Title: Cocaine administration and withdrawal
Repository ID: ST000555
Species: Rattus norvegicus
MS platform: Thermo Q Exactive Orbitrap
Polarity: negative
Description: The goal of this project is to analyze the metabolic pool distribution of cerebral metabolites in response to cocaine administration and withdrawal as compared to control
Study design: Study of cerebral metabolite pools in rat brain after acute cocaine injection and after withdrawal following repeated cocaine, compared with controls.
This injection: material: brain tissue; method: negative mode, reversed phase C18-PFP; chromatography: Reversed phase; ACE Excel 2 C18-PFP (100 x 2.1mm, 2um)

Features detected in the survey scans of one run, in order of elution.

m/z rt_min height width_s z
430.2 2.07 7.9e3 3 -
929.9 2.07 7.3e3 2 1
754.2 2.07 4.0e4 2 1
692.0 2.07 2.2e4 2 1
540.2 2.07 1.7e4 2 1
776.4 2.07 1.2e4 2 -
493.9 2.07 8.9e3 2 -
616.1 2.07 8.7e3 3 -
563.9 2.07 6.4e3 2 -
729.2 2.07 5.8e3 9 -
315.1 2.09 2.3e4 2 1
182.1 2.09 2.1e4 2 -
549.2 2.09 1.5e4 2 1
502.1 2.09 9.8e3 2 1
138.1 2.09 5.6e3 2 -
680.3 2.10 2.8e4 3 -
766.1 2.10 2.5e4 2 1
420.3 2.10 6.5e3 2 -
455.4 2.10 6.1e3 3 -
486.3 2.10 5.9e3 2 1
395.2 2.10 1.7e4 2 -
129.0 2.10 1.1e4 3 -
434.2 2.10 1.0e4 2 -
267.2 2.10 8.3e3 3 -
895.2 2.10 6.2e3 3 1
221.1 2.11 9.7e3 2 -
314.1 2.11 9.4e3 2 -
488.2 2.11 7.4e3 3 -
220.2 2.11 6.2e3 2 -
181.1 2.11 5.7e3 2 -
399.2 2.12 1.4e4 3 1
537.1 2.12 1.4e4 2 -
725.9 2.12 1.3e4 2 -
728.0 2.12 8.6e3 2 -
689.9 2.12 5.9e3 3 1
863.9 2.13 2.2e4 2 1
260.2 2.13 1.8e4 2 -
677.2 2.13 1.4e4 3 -
675.3 2.13 1.3e4 3 1
539.1 2.13 1.2e4 2 -
236.1 2.13 1.0e4 3 -
164.1 2.13 9.5e3 2 -
538.2 2.13 9.2e3 3 -
424.0 2.13 6.7e3 3 -
773.1 2.13 6.7e3 6 -
212.0 2.13 3.1e4 2 -
514.4 2.13 2.2e4 3 -
707.2 2.13 1.5e4 3 1
348.1 2.13 7.2e3 3 -
845.2 2.14 2.4e4 2 1
569.0 2.14 1.8e4 2 -
576.2 2.14 1.8e4 2 1
288.2 2.14 1.4e4 3 1
546.1 2.14 1.3e4 2 -
214.2 2.14 6.6e3 4 -
617.2 2.14 6.3e3 2 -
645.0 2.15 3.6e4 2 -
875.9 2.15 2.2e4 2 1
378.1 2.15 9.6e3 5 -
720.3 2.15 8.8e3 2 -
758.5 2.15 7.1e3 8 -
597.9 2.16 1.2e4 3 -
394.1 2.16 1.0e4 2 -
736.2 2.16 8.7e3 2 -
749.1 2.16 7.1e3 3 1
810.8 2.16 6.2e3 2 -
744.2 2.16 5.8e3 2 -
943.8 2.16 3.8e4 2 -
796.0 2.16 3.3e4 2 1
392.1 2.16 1.8e4 3 -
737.3 2.16 1.6e4 3 1
587.3 2.16 1.6e4 2 1
454.1 2.16 1.4e4 3 1
921.6 2.16 1.3e4 2 -
371.3 2.16 9.0e3 3 -
297.2 2.16 7.2e3 2 -
810.2 2.16 6.6e3 3 -
795.2 2.17 1.8e4 2 -
798.2 2.17 1.8e4 2 1
522.4 2.17 1.2e4 2 -
657.8 2.17 1.0e4 2 -
952.9 2.17 9.0e3 2 1
315.2 2.17 8.4e3 2 -
944.2 2.17 6.6e3 4 -
321.1 2.17 6.1e3 4 -
744.8 2.17 5.8e3 2 -
599.3 2.17 5.7e3 3 1
859.2 2.18 2.7e4 3 -
254.0 2.18 2.4e4 2 -
603.8 2.18 2.2e4 2 1
827.4 2.18 2.1e4 2 -
275.1 2.18 2.0e4 2 -
686.5 2.18 1.6e4 2 1
463.1 2.18 1.2e4 2 -
624.7 2.18 1.2e4 3 -
857.2 2.18 1.1e4 2 -
836.4 2.18 7.4e3 2 -
681.2 2.18 6.7e3 4 -
573.0 2.18 4.0e4 2 -
731.1 2.18 3.3e4 3 -
563.3 2.18 2.4e4 2 -
646.4 2.18 2.1e4 2 -
647.4 2.18 1.9e4 2 -
854.2 2.18 1.8e4 1 1
253.1 2.18 1.6e4 3 -
879.3 2.18 1.3e4 2 -
438.2 2.18 1.2e4 3 -
853.1 2.18 1.1e4 2 -
828.0 2.18 1.0e4 2 -
670.3 2.18 9.3e3 4 -
662.3 2.18 8.5e3 2 -
626.1 2.18 8.5e3 2 -
314.2 2.18 8.4e3 2 -
316.2 2.18 8.2e3 4 -
664.2 2.18 8.1e3 3 1
834.1 2.18 7.7e3 2 -
245.2 2.18 7.5e3 2 -
235.1 2.18 7.1e3 1 -
335.2 2.18 6.8e3 2 -
393.1 2.18 6.5e3 3 -
278.2 2.18 6.5e3 3 -
663.1 2.18 6.5e3 3 -
279.3 2.18 6.5e3 1 -
557.7 2.18 6.4e3 3 -
627.1 2.18 6.1e3 5 -
878.3 2.18 6.1e3 7 -
603.3 2.18 5.9e3 4 -
625.1 2.18 5.9e3 2 -
745.3 2.18 5.8e3 1 -
643.3 2.19 3.6e4 2 1
434.2 2.19 3.5e4 2 1
340.1 2.19 2.2e4 2 1
548.3 2.19 1.8e4 2 -
473.2 2.19 1.8e4 4 1
640.3 2.19 1.6e4 2 1
642.2 2.19 1.4e4 2 -
615.1 2.19 1.3e4 2 1
848.5 2.19 1.2e4 2 1
869.2 2.19 1.2e4 2 1
726.8 2.19 1.1e4 4 1
619.7 2.19 9.1e3 2 -
306.2 2.19 8.8e3 3 -
353.2 2.19 8.5e3 2 -
433.2 2.19 7.7e3 2 -
621.8 2.19 7.0e3 2 -
939.0 2.19 6.9e3 3 -
485.1 2.19 6.8e3 1 -
874.2 2.19 6.6e3 2 -
475.2 2.19 6.5e3 4 -
850.4 2.19 6.3e3 2 -
881.2 2.19 6.2e3 3 -
638.3 2.20 4.0e4 2 1
551.3 2.20 3.4e4 2 1
844.3 2.20 2.0e4 2 1
339.3 2.20 1.7e4 2 -
706.0 2.20 1.7e4 3 1
568.4 2.20 1.6e4 3 -
860.3 2.20 1.5e4 4 -
529.2 2.20 1.2e4 2 -
637.3 2.20 1.1e4 2 -
615.3 2.20 1.1e4 2 -
651.3 2.20 1.1e4 5 -
302.2 2.20 1.0e4 3 -
630.1 2.20 1.0e4 2 -
324.3 2.20 1.0e4 3 -
282.6 2.20 8.8e3 2 -
720.0 2.20 8.7e3 3 -
349.3 2.20 8.3e3 3 -
999.0 2.20 7.4e3 4 -
841.4 2.20 7.4e3 4 -
467.1 2.20 7.2e3 3 -
680.3 2.20 7.2e3 3 -
612.0 2.20 6.8e3 2 -
530.2 2.20 6.6e3 3 -
116.1 2.20 6.6e3 3 -
871.6 2.20 6.6e3 2 -
971.3 2.20 6.6e3 4 -
249.9 2.20 6.2e3 3 -
369.4 2.20 6.2e3 2 -
159.1 2.20 6.2e3 2 -
661.2 2.20 5.9e3 3 -
388.2 2.20 5.6e3 5 -
518.2 2.20 3.7e4 2 1
630.7 2.20 2.4e4 2 1
178.2 2.20 2.3e4 2 1
301.1 2.20 2.1e4 2 -
350.2 2.20 1.6e4 2 1
505.1 2.20 1.5e4 2 1
721.3 2.20 1.5e4 2 -
248.9 2.20 1.3e4 2 -
673.1 2.20 9.8e3 4 1
864.3 2.20 9.8e3 3 1
444.3 2.20 9.0e3 3 -
172.2 2.20 8.8e3 2 -
504.4 2.20 8.4e3 2 -
973.1 2.20 8.4e3 2 1
884.3 2.20 7.8e3 3 -
671.2 2.20 7.0e3 2 -
386.2 2.20 6.5e3 5 -
591.2 2.20 6.5e3 3 -
